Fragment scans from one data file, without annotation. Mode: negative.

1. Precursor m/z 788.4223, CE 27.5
> mass = 59.0138 | intensity = 1000
> mass = 61.9884 | intensity = 973
> mass = 96.9603 | intensity = 958
> mass = 285.0393 | intensity = 609
> mass = 71.0139 | intensity = 593
> mass = 101.0244 | intensity = 542
> mass = 151.0043 | intensity = 491
> mass = 135.0450 | intensity = 436
> mass = 191.0553 | intensity = 431
> mass = 269.0428 | intensity = 411
> mass = 116.9286 | intensity = 407
> mass = 443.3224 | intensity = 403
> mass = 85.0293 | intensity = 400
> mass = 161.0241 | intensity = 396

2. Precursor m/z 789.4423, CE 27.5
> mass = 59.0138 | intensity = 1000

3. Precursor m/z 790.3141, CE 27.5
> mass = 61.9883 | intensity = 1000
> mass = 59.0139 | intensity = 12

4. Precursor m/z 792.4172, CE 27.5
> mass = 61.9883 | intensity = 1000
> mass = 59.0138 | intensity = 13

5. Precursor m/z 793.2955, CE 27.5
> mass = 116.9286 | intensity = 1000
> mass = 116.9725 | intensity = 122
> mass = 99.9258 | intensity = 107
> mass = 117.0194 | intensity = 32
> mass = 117.9288 | intensity = 27
> mass = 75.0087 | intensity = 19
> mass = 61.9884 | intensity = 13
> mass = 99.0086 | intensity = 13
> mass = 73.0295 | intensity = 12
> mass = 335.1756 | intensity = 12
> mass = 59.0138 | intensity = 11

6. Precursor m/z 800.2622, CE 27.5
> mass = 61.9883 | intensity = 1000

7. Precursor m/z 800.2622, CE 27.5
> mass = 61.9883 | intensity = 1000

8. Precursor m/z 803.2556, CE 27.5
> mass = 269.0453 | intensity = 1000
> mass = 803.2553 | intensity = 424
> mass = 283.1338 | intensity = 415
> mass = 371.1495 | intensity = 306
> mass = 533.2027 | intensity = 213
> mass = 61.9883 | intensity = 156
> mass = 227.0350 | intensity = 147
> mass = 327.1231 | intensity = 135
> mass = 172.0530 | intensity = 120
> mass = 301.1441 | intensity = 109
> mass = 489.1772 | intensity = 100
> mass = 228.0428 | intensity = 70
> mass = 309.1492 | intensity = 70
> mass = 353.1390 | intensity = 70

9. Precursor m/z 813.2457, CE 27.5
> mass = 191.0561 | intensity = 1000
> mass = 353.0876 | intensity = 264
> mass = 85.0295 | intensity = 62
> mass = 161.0246 | intensity = 31
> mass = 93.0345 | intensity = 30
> mass = 192.0598 | intensity = 23
> mass = 127.0403 | intensity = 20
> mass = 59.0137 | intensity = 18
> mass = 354.0910 | intensity = 17
> mass = 87.0087 | intensity = 16
> mass = 173.0456 | intensity = 13
> mass = 459.1499 | intensity = 13
> mass = 133.0297 | intensity = 12
> mass = 179.0350 | intensity = 12

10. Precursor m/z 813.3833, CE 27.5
> mass = 813.3839 | intensity = 1000
> mass = 61.9883 | intensity = 90
> mass = 71.0141 | intensity = 69
> mass = 191.0564 | intensity = 65
> mass = 59.0138 | intensity = 63
> mass = 777.4003 | intensity = 62
> mass = 85.0298 | intensity = 59
> mass = 101.0247 | intensity = 49
> mass = 789.8514 | intensity = 41
> mass = 806.8148 | intensity = 37
> mass = 82.9543 | intensity = 34
> mass = 161.0236 | intensity = 34
> mass = 89.0249 | intensity = 33
> mass = 167.0865 | intensity = 33

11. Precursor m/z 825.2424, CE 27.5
> mass = 116.9286 | intensity = 1000
> mass = 99.9258 | intensity = 89
> mass = 117.9287 | intensity = 29
> mass = 707.3065 | intensity = 18
> mass = 285.0408 | intensity = 15

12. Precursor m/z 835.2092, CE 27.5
> mass = 285.0403 | intensity = 1000
> mass = 133.0295 | intensity = 128
> mass = 549.1610 | intensity = 66
> mass = 161.0244 | intensity = 56
> mass = 151.0037 | intensity = 54
> mass = 286.0439 | intensity = 34
> mass = 175.0401 | intensity = 28
> mass = 199.0398 | intensity = 24
> mass = 107.0139 | intensity = 20
> mass = 149.0243 | intensity = 20
> mass = 155.0351 | intensity = 20
> mass = 135.0453 | intensity = 18
> mass = 65.0032 | intensity = 13
> mass = 217.0509 | intensity = 13

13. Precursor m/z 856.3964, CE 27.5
> mass = 61.9883 | intensity = 1000
> mass = 796.4105 | intensity = 22
> mass = 71.0138 | intensity = 20
> mass = 101.0244 | intensity = 13
> mass = 89.0244 | intensity = 11

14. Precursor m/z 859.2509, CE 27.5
> mass = 505.1563 | intensity = 1000
> mass = 191.0562 | intensity = 937
> mass = 161.0245 | intensity = 891
> mass = 133.0296 | intensity = 218
> mass = 135.0453 | intensity = 177
> mass = 179.0351 | intensity = 155
> mass = 353.0877 | intensity = 107
> mass = 85.0296 | intensity = 75
> mass = 192.0592 | intensity = 60
> mass = 506.1601 | intensity = 51
> mass = 71.0138 | intensity = 43
> mass = 93.0346 | intensity = 39
> mass = 89.0245 | intensity = 38
> mass = 101.0245 | intensity = 35

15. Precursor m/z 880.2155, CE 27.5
> mass = 285.0404 | intensity = 1000
> mass = 817.2201 | intensity = 391
> mass = 284.0327 | intensity = 214
> mass = 61.9883 | intensity = 89
> mass = 299.0561 | intensity = 58
> mass = 286.0435 | intensity = 50
> mass = 155.0350 | intensity = 44
> mass = 133.0298 | intensity = 40
> mass = 818.2310 | intensity = 30
> mass = 585.1255 | intensity = 27
> mass = 151.0040 | intensity = 25
> mass = 95.0141 | intensity = 24
> mass = 175.0401 | intensity = 19
> mass = 161.0243 | intensity = 17

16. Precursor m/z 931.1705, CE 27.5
> mass = 447.0931 | intensity = 1000
> mass = 285.0404 | intensity = 650
> mass = 284.0327 | intensity = 268
> mass = 191.0562 | intensity = 41
> mass = 448.0960 | intensity = 26
> mass = 286.0439 | intensity = 15
> mass = 133.0295 | intensity = 14
> mass = 151.0032 | intensity = 12
> mass = 256.0380 | intensity = 12

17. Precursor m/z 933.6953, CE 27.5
> mass = 933.6951 | intensity = 1000
> mass = 455.3529 | intensity = 951
> mass = 407.3312 | intensity = 28
> mass = 456.3569 | intensity = 24

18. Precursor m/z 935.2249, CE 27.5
> mass = 503.1194 | intensity = 1000
> mass = 135.0452 | intensity = 995
> mass = 431.0980 | intensity = 891
> mass = 179.0349 | intensity = 807
> mass = 161.0244 | intensity = 517
> mass = 268.0376 | intensity = 512
> mass = 323.0770 | intensity = 249
> mass = 269.0451 | intensity = 204
> mass = 133.0296 | intensity = 158
> mass = 504.1206 | intensity = 44
> mass = 134.0373 | intensity = 39
> mass = 341.0880 | intensity = 39
> mass = 177.0560 | intensity = 31
> mass = 221.0458 | intensity = 24

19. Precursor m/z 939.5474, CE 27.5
> mass = 289.1810 | intensity = 1000
> mass = 307.1917 | intensity = 240
> mass = 109.0659 | intensity = 50
> mass = 245.1906 | intensity = 43
> mass = 111.0454 | intensity = 35
> mass = 195.1387 | intensity = 26
> mass = 161.0243 | intensity = 25
> mass = 71.0501 | intensity = 22
> mass = 752.2424 | intensity = 17
> mass = 173.8484 | intensity = 16
> mass = 138.8931 | intensity = 15

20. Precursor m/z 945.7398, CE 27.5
> mass = 455.3528 | intensity = 1000
> mass = 456.3565 | intensity = 28
> mass = 115.0764 | intensity = 12

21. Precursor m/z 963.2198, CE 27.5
> mass = 353.0876 | intensity = 1000
> mass = 191.0560 | intensity = 930
> mass = 135.0452 | intensity = 488
> mass = 179.0349 | intensity = 427
> mass = 515.1191 | intensity = 106
> mass = 161.0244 | intensity = 61
> mass = 285.0402 | intensity = 61
> mass = 133.0296 | intensity = 47
> mass = 173.0454 | intensity = 44
> mass = 85.0294 | intensity = 40
> mass = 134.0376 | intensity = 36
> mass = 93.0346 | intensity = 32
> mass = 284.0327 | intensity = 24
> mass = 447.0933 | intensity = 19

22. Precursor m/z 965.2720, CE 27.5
> mass = 269.0454 | intensity = 1000
> mass = 577.1353 | intensity = 238
> mass = 145.0296 | intensity = 84
> mass = 117.0346 | intensity = 63
> mass = 268.0377 | intensity = 40
> mass = 431.0983 | intensity = 25
> mass = 621.1235 | intensity = 25
> mass = 785.2086 | intensity = 25
> mass = 161.0245 | intensity = 24
> mass = 149.0244 | intensity = 23
> mass = 715.1665 | intensity = 17
> mass = 119.0501 | intensity = 15
> mass = 515.1580 | intensity = 14
> mass = 93.0346 | intensity = 13

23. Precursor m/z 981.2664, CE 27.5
> mass = 285.0403 | intensity = 1000
> mass = 593.1297 | intensity = 335
> mass = 284.0326 | intensity = 157
> mass = 145.0294 | intensity = 68
> mass = 133.0296 | intensity = 60
> mass = 447.0924 | intensity = 47
> mass = 801.2032 | intensity = 42
> mass = 117.0346 | intensity = 38
> mass = 151.0037 | intensity = 35
> mass = 769.1771 | intensity = 34
> mass = 269.0452 | intensity = 33
> mass = 981.2686 | intensity = 30
> mass = 699.1356 | intensity = 22
> mass = 175.0401 | intensity = 20

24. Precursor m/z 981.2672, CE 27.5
> mass = 593.1297 | intensity = 1000
> mass = 269.0453 | intensity = 836
> mass = 285.0403 | intensity = 768
> mass = 161.0244 | intensity = 314
> mass = 133.0295 | intensity = 130
> mass = 284.0326 | intensity = 117
> mass = 323.0774 | intensity = 107
> mass = 135.0453 | intensity = 98
> mass = 801.2023 | intensity = 79
> mass = 179.0350 | intensity = 68
> mass = 117.0347 | intensity = 63
> mass = 145.0295 | intensity = 56
> mass = 151.0035 | intensity = 49
> mass = 447.0936 | intensity = 37
